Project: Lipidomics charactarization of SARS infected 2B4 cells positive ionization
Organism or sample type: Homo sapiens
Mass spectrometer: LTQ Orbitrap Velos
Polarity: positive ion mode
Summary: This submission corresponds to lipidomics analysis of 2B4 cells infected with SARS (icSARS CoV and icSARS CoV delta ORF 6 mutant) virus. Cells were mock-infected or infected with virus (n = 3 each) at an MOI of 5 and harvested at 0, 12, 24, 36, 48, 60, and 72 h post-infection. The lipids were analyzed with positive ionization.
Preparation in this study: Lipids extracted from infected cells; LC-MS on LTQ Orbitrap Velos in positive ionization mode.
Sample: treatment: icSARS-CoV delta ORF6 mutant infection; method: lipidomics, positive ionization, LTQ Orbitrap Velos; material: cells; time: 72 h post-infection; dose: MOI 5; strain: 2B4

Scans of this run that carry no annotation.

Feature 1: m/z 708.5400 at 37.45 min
184.0226 999
185.0130 324
186.0338 135

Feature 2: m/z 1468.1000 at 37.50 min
703.6385 236
732.6476 275
733.6406 720
734.6398 999
735.6296 736
736.6437 303
764.6110 261
765.6349 293
947.7037 241
948.7156 325

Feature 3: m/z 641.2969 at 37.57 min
249.2589 29
267.2103 578
267.8960 26
339.9897 187
420.3149 28
528.3662 40
583.3414 36
584.3573 363
585.3718 155
624.2245 999

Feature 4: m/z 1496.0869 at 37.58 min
706.6560 44
732.5838 837
746.6619 125
764.5752 999
765.3135 40
778.6379 121
790.6960 77
915.7253 78
947.6525 36
1437.1702 48

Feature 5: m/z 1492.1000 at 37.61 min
732.5752 563
733.5697 970
734.5737 545
746.6208 129
747.6093 135
758.5959 564
759.5974 999
760.5887 866
773.5636 166
1433.2242 113

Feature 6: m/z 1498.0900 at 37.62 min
732.5975 708
733.5820 916
734.6041 477
746.5668 115
747.6622 122
764.5807 551
765.5980 999
766.5964 997
780.6779 166
1439.1371 157

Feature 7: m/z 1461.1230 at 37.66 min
703.5821 544
728.5364 30
729.5685 67
732.6212 51
754.5852 36
755.6396 27
758.5907 766
772.5617 77
915.7042 75
941.6158 999

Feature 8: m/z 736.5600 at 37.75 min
184.0085 999
184.9910 502
185.9987 524
186.9888 144
187.9931 26
595.4965 73
677.4265 31

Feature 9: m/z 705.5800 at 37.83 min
184.0214 999
185.0528 386
186.1291 124
687.6693 183

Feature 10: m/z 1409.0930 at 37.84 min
685.7245 20
703.6299 566
704.6968 29
705.8218 32
706.5954 688
707.5091 30
717.6195 28
720.6826 83
732.6927 21
889.6587 999

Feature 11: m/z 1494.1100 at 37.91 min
124.9986 49
184.0719 999
185.0752 176
186.0761 101

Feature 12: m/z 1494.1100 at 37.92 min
732.5804 257
733.5811 695
734.5983 894
735.6136 590
736.6027 206
758.6292 245
759.6065 701
760.6138 999
761.6301 855
762.7046 349

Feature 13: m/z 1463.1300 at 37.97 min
703.6572 457
704.6683 292
705.6488 389
731.6895 219
732.6904 349
758.6525 325
759.6635 384
760.6595 233
942.7378 999
943.7554 682

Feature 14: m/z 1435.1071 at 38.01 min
703.6223 589
717.7106 31
732.6031 736
733.6184 25
746.6716 90
915.6433 999
916.3959 38

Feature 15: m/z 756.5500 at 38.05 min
184.0426 999
571.5281 30
572.5155 117
573.5186 133
695.6749 57
696.5148 672
697.5001 934
698.1389 31

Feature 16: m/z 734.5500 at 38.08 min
184.0021 999
184.9991 302
185.9851 135

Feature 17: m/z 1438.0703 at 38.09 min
705.6447 35
706.6019 942
720.5485 145
732.5889 999
733.5791 43
746.5680 139
889.6365 65
915.6782 57
916.6854 27
1379.0532 57

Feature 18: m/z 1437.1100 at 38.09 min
678.6172 126
703.6649 437
704.7148 683
705.6941 415
732.5959 589
733.6840 780
734.6710 423
915.7206 263
916.6932 999
917.7025 501

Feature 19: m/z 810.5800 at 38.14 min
184.0078 999
184.9842 230
186.0231 82
625.5239 148
669.5926 22
725.6105 25
750.6223 24
792.6999 36
793.5456 46

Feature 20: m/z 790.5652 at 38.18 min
184.0290 411
524.3667 43
605.5823 999
606.2659 37
649.5826 469

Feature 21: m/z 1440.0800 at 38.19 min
706.5803 535
707.5665 835
708.5444 544
721.5669 143
732.5942 514
733.5834 999
734.5720 543
747.6016 138
748.6479 77
1381.1627 132

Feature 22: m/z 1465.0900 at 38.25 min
707.5762 56
732.5736 999
733.5670 968
746.5951 127
747.5806 140
758.5573 58
759.6450 67
915.6650 47
916.6150 71
1406.1195 67

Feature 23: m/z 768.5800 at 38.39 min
184.0167 999
185.0119 272
186.0124 96
627.5782 138

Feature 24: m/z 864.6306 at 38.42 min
184.0719 999
185.0749 42
256.2618 65
266.2809 72
284.2919 154
302.2990 53
369.1604 25
504.5116 41
522.5200 793
540.5364 30

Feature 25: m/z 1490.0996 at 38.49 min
707.5242 22
732.5641 951
746.5893 131
758.5826 999
759.2213 34
772.6123 134
783.6035 30
915.6396 56
941.7411 77
1431.1227 79

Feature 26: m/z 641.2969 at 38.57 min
249.2771 32
267.2416 579
339.9874 195
622.6772 26
624.2553 999

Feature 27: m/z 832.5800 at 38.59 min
184.0050 999
522.3932 21
633.5535 22
647.5923 55
648.5358 68
649.5408 49
771.6252 44
772.5278 537
773.5457 275

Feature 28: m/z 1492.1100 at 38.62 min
732.5829 569
733.5823 829
734.6116 419
747.6227 140
758.5870 586
759.6092 999
760.6076 666
773.6458 128
774.5975 97
1433.2043 116

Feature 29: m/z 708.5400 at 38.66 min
184.0719 999
185.0755 263
186.0762 128

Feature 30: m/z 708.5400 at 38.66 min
184.0238 999
185.0304 326
186.0243 158
652.5049 60

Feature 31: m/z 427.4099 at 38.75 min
97.0847 376
111.0880 520
125.0721 483
139.1648 345
153.1346 271
167.2169 233
335.3358 999
337.3155 279
353.3448 450
409.3726 654

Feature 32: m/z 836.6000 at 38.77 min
183.9972 999
184.9948 191
185.9719 45
651.5577 498
818.6053 26

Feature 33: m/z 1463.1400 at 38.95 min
704.6897 37
705.6459 642
706.3840 28
719.7385 49
758.6322 999
759.6507 53
772.6191 85
941.6919 992
942.7626 55
943.7943 31

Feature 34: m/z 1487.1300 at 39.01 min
703.5677 65
705.6217 591
719.7333 47
781.8199 64
782.6115 999
784.6345 67
796.6320 119
965.6786 966
966.7408 44
967.7261 110

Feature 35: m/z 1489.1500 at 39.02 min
705.6761 457
706.6975 144
707.7117 84
782.6505 187
783.7748 395
784.7281 999
798.6697 88
966.7095 215
967.7205 826
968.8119 70

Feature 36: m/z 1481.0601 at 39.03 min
720.5727 459
721.5715 921
722.6847 969
723.6825 350
734.6198 297
736.6855 242
758.6505 567
759.6072 853
760.6729 999
761.7323 534

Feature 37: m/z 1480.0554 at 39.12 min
720.5650 468
721.5938 695
722.7162 385
734.6074 188
735.6272 147
746.5866 135
747.6649 179
758.6324 396
759.6237 999
760.6548 542

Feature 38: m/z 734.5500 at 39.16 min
184.0198 999
185.0174 300
186.0233 123
350.2622 31

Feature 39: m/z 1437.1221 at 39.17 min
704.7819 32
705.6332 712
719.6560 33
732.5954 999
733.6150 38
746.6274 91
835.7449 20
888.7958 21
915.6672 974
916.8191 27

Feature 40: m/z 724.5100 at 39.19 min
359.2495 168
360.2606 308
361.2577 243
364.2572 725
365.2571 999
366.2330 539
366.8546 28
583.5477 60
668.3852 94
706.5469 353

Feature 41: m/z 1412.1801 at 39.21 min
705.6711 500
706.6344 999
707.6154 523
708.2994 22
719.6735 33
720.6872 46
721.6212 30
888.7385 140
889.6960 520
890.6747 459

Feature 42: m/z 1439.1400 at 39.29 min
705.6380 349
706.6271 789
707.6060 568
732.6066 660
733.5908 999
734.5936 529
747.6198 126
915.6582 305
916.6687 811
917.6603 610

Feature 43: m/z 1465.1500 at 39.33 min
706.6305 722
707.6035 423
732.6125 349
733.5733 326
758.6191 612
759.6259 999
760.6363 512
941.7253 301
942.7255 694
943.7017 619

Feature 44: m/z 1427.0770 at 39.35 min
705.8844 404
706.6240 664
707.6550 371
720.6760 532
721.6315 999
722.5560 318
735.6501 94
903.7312 308
904.7592 897
905.6989 518

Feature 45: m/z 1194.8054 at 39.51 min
563.2471 141
619.2939 202
675.3546 400
729.2416 607
731.4153 558
785.2725 999
841.3067 978
897.3870 609
899.5766 110
953.4083 175

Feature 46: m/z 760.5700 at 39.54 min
184.0343 999
185.0177 272
186.0020 111

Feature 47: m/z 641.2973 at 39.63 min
249.1960 26
267.2256 559
340.0017 203
584.3690 46
585.4148 97
622.4378 23
624.2167 999

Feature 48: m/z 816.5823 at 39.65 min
184.0133 999
184.8072 23
506.3359 29
550.3663 157
631.6085 237
675.5913 122

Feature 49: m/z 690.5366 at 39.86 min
184.0208 999
450.2982 67
549.5021 763
550.3054 30
634.4288 122

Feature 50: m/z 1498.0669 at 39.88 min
690.5248 423
707.5879 401
732.5562 498
740.5992 311
758.7000 325
766.5868 999
790.6956 243
791.6026 471
792.7218 773
808.7075 440

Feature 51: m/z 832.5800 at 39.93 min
184.0182 999
184.9008 37
633.6133 20
647.6085 67
648.5565 36
649.6147 31
772.5509 163
773.5644 159
814.6226 29

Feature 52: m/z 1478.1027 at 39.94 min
720.5994 893
732.5995 446
734.5724 125
746.6251 474
758.6211 999
760.7107 72
772.6479 164
903.7435 39
941.6750 65
1419.1296 93

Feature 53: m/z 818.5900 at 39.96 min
184.0135 999
185.0101 161
185.9980 40
550.3522 53
551.3495 103
552.3705 47
633.5768 81
759.5439 29

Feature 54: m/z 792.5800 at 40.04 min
184.0307 999
184.9954 181
186.0134 36
550.3538 33
551.3789 75
552.3665 32
651.5823 553
792.5913 21

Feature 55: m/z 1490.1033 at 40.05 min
706.6079 113
732.6119 892
746.6159 131
758.6040 999
759.2786 52
772.6404 153
784.6398 171
915.6694 62
941.7661 57
1431.1548 58

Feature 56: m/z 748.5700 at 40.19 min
183.9813 999
184.9797 291
185.9660 109
359.2157 195
361.2439 25
364.2266 84
385.2533 33
388.2265 118
390.2349 747
730.5310 151

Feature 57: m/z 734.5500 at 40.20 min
184.0046 999
185.0057 289
186.0368 125

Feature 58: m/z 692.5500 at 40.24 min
184.0324 999
185.0179 254
186.0204 111
451.3092 37
452.3016 32
551.5880 23
636.4629 113

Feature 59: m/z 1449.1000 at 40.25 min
690.5944 849
691.5901 724
703.6182 124
717.6323 108
746.6271 158
758.6226 854
759.6187 999
772.6866 140
773.6371 163
929.6982 201

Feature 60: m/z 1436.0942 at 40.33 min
690.5796 872
704.5970 121
716.5553 59
720.6104 58
746.6130 999
760.6221 137
873.6802 35
916.6913 27
929.6920 80
1377.1279 60

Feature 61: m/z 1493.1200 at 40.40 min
720.6729 38
746.6164 999
747.6284 965
760.6339 183
761.6501 183
772.6536 43
773.7284 40
929.6891 48
930.7084 61
1434.1415 88

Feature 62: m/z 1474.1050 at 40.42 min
690.5462 717
704.6653 106
716.6434 259
758.5826 263
783.6389 47
784.6059 999
798.6000 132
873.6218 43
967.7291 81
1415.1501 62

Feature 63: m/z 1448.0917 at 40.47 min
690.5724 779
704.6058 112
716.6045 182
732.5742 203
758.5959 999
759.2387 42
772.6387 152
873.7001 36
941.6736 81
1389.1541 65

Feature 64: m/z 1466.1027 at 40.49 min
720.6160 961
732.5843 73
733.5991 122
734.6241 198
746.6165 999
747.6584 60
760.6382 172
903.6775 57
929.6687 52
1407.1001 66

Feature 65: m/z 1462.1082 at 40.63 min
690.5909 352
704.6276 96
716.6015 999
730.6213 131
746.6046 873
758.6259 54
760.6309 138
772.6011 462
929.6708 80
1403.1501 77

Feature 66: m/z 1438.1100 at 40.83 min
691.6014 150
692.5863 999
706.5856 207
732.6184 130
746.6053 768
747.6085 176
748.7091 96
760.6093 156
929.7374 101
1379.1819 79

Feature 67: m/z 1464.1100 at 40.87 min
692.5892 999
706.5907 298
717.6378 332
718.6053 925
732.6066 693
746.6101 786
747.6091 420
758.6630 218
772.6373 771
1405.2253 215

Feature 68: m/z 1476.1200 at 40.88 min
692.5989 999
718.6141 345
758.6193 239
759.6378 145
760.6670 132
784.6389 731
785.6338 154
798.6393 142
967.7236 119
1417.1979 109

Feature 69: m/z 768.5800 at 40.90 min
184.0228 891
184.9905 184
186.0185 55
527.3824 57
528.3490 37
585.5426 101
625.5747 72
626.6292 125
627.5698 999
709.5413 590

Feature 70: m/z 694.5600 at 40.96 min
184.0721 999
185.0756 278
186.0763 123

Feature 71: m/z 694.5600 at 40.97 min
184.0332 999
185.0204 312
186.0197 153
637.4720 34
638.4694 217

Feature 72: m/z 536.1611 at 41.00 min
149.0438 447
167.0543 145
221.0827 106
223.0620 87
281.0492 679
299.0596 999
341.0157 75
344.9737 240
359.0258 143
415.0334 344

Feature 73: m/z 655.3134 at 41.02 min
263.2118 61
281.2446 626
339.9713 213
371.3730 25
509.5273 133
531.5464 44
599.3594 45
636.8809 42
638.2326 999
638.9370 29

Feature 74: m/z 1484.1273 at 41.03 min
692.5961 668
706.6976 116
717.6225 72
718.6163 302
766.6021 244
767.5824 93
792.6230 999
793.6306 94
806.6475 124
1425.1113 75

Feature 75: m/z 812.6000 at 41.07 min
184.0032 999
184.9939 228
185.9989 60
605.5878 21
627.5685 364
671.5556 43
725.5511 22
753.5320 142
769.5314 40

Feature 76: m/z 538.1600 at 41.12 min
149.0437 720
167.0541 247
281.0492 597
282.0493 288
283.0462 695
299.0595 863
300.0600 444
301.0565 999
346.9715 329
417.0315 630

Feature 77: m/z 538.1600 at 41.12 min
281.0367 89
282.0417 60
283.0367 105
504.1570 62
505.1128 339
520.0573 225
521.1436 999

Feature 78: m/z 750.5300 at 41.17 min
364.2519 767
365.2562 999
366.2366 483
366.9475 29
385.2599 186
386.2618 377
387.2647 289
390.2697 39
609.5604 110
732.5755 352

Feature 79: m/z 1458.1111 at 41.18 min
691.5950 43
692.6061 999
706.5833 110
742.7015 38
766.6027 824
767.5663 53
780.6477 141
875.6860 44
949.6897 102
1399.0881 57

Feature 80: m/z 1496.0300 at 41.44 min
703.8104 256
704.7578 794
718.7223 389
730.6384 300
766.6374 510
780.6274 453
792.7427 999
793.5970 527
975.9423 362
976.8201 481

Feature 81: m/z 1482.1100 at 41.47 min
690.6032 82
692.6711 54
716.5871 838
730.5979 104
766.6003 999
780.6343 125
792.6061 158
899.7307 50
949.6542 52
1423.1490 67

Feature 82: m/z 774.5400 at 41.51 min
184.0185 53
385.2458 348
390.2383 999
390.8406 52
633.5171 41
756.5515 138

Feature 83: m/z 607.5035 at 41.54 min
261.2288 21
267.2309 20
277.2312 21
279.2444 539
291.2080 20
309.2864 24
495.2802 101
551.3434 999
552.3557 34
589.5317 74

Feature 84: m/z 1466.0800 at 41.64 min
693.6223 591
718.5768 718
719.6068 999
720.5927 779
733.7009 399
734.6877 385
746.7293 545
747.6257 850
748.6760 404
773.5959 401

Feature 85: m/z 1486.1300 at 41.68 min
692.6235 380
693.5907 480
718.6194 999
719.6223 803
720.6039 569
766.6703 439
767.6326 588
768.6210 919
793.7253 466
794.6544 450

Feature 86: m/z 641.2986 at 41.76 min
249.2953 31
267.2394 600
303.2912 37
340.0054 197
529.3951 79
570.5153 90
571.5582 30
584.3104 74
585.4602 872
624.2102 999

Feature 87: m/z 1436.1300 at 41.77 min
692.5869 77
716.6262 54
717.6434 71
718.6163 999
719.5943 115
720.6108 78
732.6167 167
744.6304 100
901.6610 72
1377.1569 47

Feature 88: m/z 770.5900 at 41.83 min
184.0106 803
184.9929 201
186.0225 67
386.2321 49
505.2255 38
629.5421 246
647.5403 104
711.5992 23
727.4872 999
728.1584 36

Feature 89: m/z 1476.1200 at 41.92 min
692.5711 160
716.6263 109
718.6162 999
732.5992 255
744.6141 218
758.6179 760
760.6974 104
772.6423 177
784.6425 134
1417.1313 97

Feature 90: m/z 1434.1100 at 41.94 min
692.5932 231
716.5951 609
717.5783 60
718.6072 999
730.5974 104
732.6913 111
742.6934 161
899.7021 53
901.6906 51
1375.0912 57

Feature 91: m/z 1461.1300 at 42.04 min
692.6232 460
693.6120 419
718.6392 999
719.6381 894
742.6391 632
743.6537 710
744.6935 145
768.6581 545
769.6542 657
1402.1516 144

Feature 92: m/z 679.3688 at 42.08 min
184.0062 92
305.2752 158
321.9818 328
323.2961 970
555.5863 21
567.3115 47
622.7801 29
623.4013 422
662.2682 999

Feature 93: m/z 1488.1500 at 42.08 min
718.5966 459
719.6167 849
720.6046 569
742.6660 167
744.6230 195
746.6746 141
768.6265 603
769.6489 999
770.6281 506
1429.2133 146

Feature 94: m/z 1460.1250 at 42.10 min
692.5875 490
716.5758 70
718.6284 999
732.6538 119
742.6204 671
744.7064 117
756.6959 103
768.6537 558
782.7632 91
1401.2281 94

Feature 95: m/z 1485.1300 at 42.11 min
716.6077 363
717.5906 375
718.6116 999
719.5994 693
742.5833 339
743.6034 301
766.6216 548
767.6387 629
768.6475 783
769.6283 773

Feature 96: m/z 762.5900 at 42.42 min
184.0196 999
184.9946 271
186.0046 101
378.2709 20

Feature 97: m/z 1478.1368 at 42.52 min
718.6288 999
719.6102 47
732.6112 135
734.6588 70
744.6605 109
760.6569 661
774.6687 134
901.7627 30
943.7338 95
1419.1877 59

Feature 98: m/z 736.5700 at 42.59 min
184.0719 999
185.0754 273
186.0762 103

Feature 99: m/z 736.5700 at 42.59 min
184.0222 999
185.0168 306
186.0108 125
359.2198 92
378.2707 275
718.5734 52

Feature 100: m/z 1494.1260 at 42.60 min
733.6905 35
734.6085 918
735.6813 22
748.6475 137
760.6266 999
761.6276 56
774.6587 141
917.7732 42
943.7344 58
1435.1908 60

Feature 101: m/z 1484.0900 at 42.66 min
690.6292 147
692.6493 126
716.6564 374
718.6797 610
742.6942 250
766.6687 145
768.7522 999
780.7032 97
792.7115 150
794.7069 385

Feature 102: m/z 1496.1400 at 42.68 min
734.6144 576
735.6315 849
736.6216 485
749.6548 151
760.6270 590
761.6356 999
762.6425 659
774.6768 91
775.6658 143
1437.2646 138

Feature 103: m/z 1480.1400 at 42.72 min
718.6478 602
719.6556 999
720.6395 638
734.6438 283
745.6602 257
746.6537 258
760.6579 523
761.6539 669
762.6405 427
1421.2207 181

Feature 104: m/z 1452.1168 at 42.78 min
692.6356 556
718.6348 999
732.7489 146
734.6223 662
748.7299 143
760.6466 444
774.6534 80
917.7045 81
943.7798 86
1393.2662 95

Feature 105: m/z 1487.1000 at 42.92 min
692.6373 230
718.7797 764
719.7279 790
744.7334 519
745.6997 524
768.6156 582
769.7168 999
794.6965 229
884.6493 423
910.7767 360

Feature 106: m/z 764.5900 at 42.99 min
184.0719 999
185.0754 422
186.0761 426
187.0795 108

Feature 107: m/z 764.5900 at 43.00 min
184.0106 999
185.0205 483
186.0115 516
187.0021 141
623.5402 64
705.4915 57

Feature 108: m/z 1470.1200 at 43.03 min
734.6315 573
735.6250 999
736.6461 561
748.6145 108
749.7450 159
750.6449 97
917.7745 24
918.7891 56
919.7693 63
1411.1204 61

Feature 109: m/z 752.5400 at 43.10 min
362.2850 229
364.2599 622
365.2574 902
366.2491 464
388.2885 406
389.2866 346
390.2722 624
391.2714 999
392.2722 554
734.5928 574

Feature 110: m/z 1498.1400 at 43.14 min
734.6231 235
735.6312 670
736.6270 867
737.6064 647
738.6830 193
760.6206 232
761.6354 735
762.6471 999
763.6395 713
764.6306 300

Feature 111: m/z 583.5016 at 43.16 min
203.1631 83
267.1817 87
269.2059 245
277.2861 83
279.2301 999
285.2024 142
491.5076 165
509.5502 76
527.4000 719
565.5305 347

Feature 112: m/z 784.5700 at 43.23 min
183.9952 387
599.5219 31
600.5419 159
601.5291 110
723.6666 101
724.5362 999
725.5119 655
726.2802 34

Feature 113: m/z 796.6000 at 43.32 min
184.0616 999
185.0453 235
186.0460 84
655.6829 50
753.6703 24
779.5054 111

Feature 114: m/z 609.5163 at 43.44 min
269.2345 66
279.2316 999
281.1535 59
285.2028 84
305.2546 211
311.2373 90
355.1379 507
535.6401 70
553.3657 174
591.5627 301

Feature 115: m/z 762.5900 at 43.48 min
184.0433 999
185.0296 293
186.0444 103

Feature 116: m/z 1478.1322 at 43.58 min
692.6843 72
718.6420 999
732.6185 123
744.6252 145
760.6307 705
761.5331 75
774.6659 137
786.6385 73
943.7390 100
1419.1836 87

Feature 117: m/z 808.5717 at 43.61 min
146.9805 271
184.0719 999
185.0755 26
603.5299 114
625.5119 236
749.5026 33

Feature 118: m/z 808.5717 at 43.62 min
184.0451 122
625.5909 180
749.5916 999
750.6320 23
